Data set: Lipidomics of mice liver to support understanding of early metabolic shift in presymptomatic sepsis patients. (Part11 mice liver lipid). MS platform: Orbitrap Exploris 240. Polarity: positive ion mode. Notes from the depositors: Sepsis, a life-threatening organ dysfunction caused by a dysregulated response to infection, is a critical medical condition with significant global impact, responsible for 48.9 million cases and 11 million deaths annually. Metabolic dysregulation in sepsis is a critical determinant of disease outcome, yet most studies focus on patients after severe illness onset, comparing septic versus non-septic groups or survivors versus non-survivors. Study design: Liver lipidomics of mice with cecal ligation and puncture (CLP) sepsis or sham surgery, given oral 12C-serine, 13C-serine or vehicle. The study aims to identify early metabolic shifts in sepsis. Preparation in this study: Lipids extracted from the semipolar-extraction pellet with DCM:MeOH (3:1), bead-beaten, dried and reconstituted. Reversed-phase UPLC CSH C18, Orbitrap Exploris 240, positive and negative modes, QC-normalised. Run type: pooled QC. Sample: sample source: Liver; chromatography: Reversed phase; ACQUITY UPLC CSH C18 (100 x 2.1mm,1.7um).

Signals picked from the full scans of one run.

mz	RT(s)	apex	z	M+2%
401.738	396	4.7e5	-	-
214.918	396	3.9e5	-	-
913.197	396	3.5e5	1	-
714.507	397	9.2e5	1	-
746.513	397	7.7e5	1	-
752.521	397	5.3e5	-	-
438.379	397	2.7e5	-	-
232.928	397	2.6e5	-	-
450.789	397	7.0e5	-	-
770.531	398	1.0e6	1	-
788.560	398	8.6e5	1	-
736.584	398	7.1e5	-	-
775.546	398	3.7e5	-	-
570.457	398	2.4e5	-	-
762.507	398	1.4e6	1	-
802.073	398	1.3e6	2	-
858.601	399	1.3e6	1	-
780.552	399	1.1e6	-	-
714.561	399	6.6e5	-	-
748.524	399	3.5e5	-	-
707.586	400	1.9e6	-	-
753.023	400	4.8e5	2	-
696.498	400	1.3e6	1	-
836.616	400	1.3e6	1	-
1066.842	400	7.3e5	-	-
841.525	401	1.9e6	1	-
1074.332	401	9.5e5	-	-
860.615	402	1.9e6	1	-
787.526	402	1.7e6	-	-
812.557	402	1.7e6	-	-
793.546	402	1.1e6	-	-
896.541	402	8.4e5	-	-
1125.830	403	1.3e6	-	-
1169.842	404	1.8e6	2	-
1180.339	404	1.4e6	-	-
705.622	404	1.2e6	-	-
717.561	405	1.4e6	-	-
1221.842	406	1.9e6	-	-
201.639	406	1.6e6	-	-
818.558	406	1.5e6	-	-
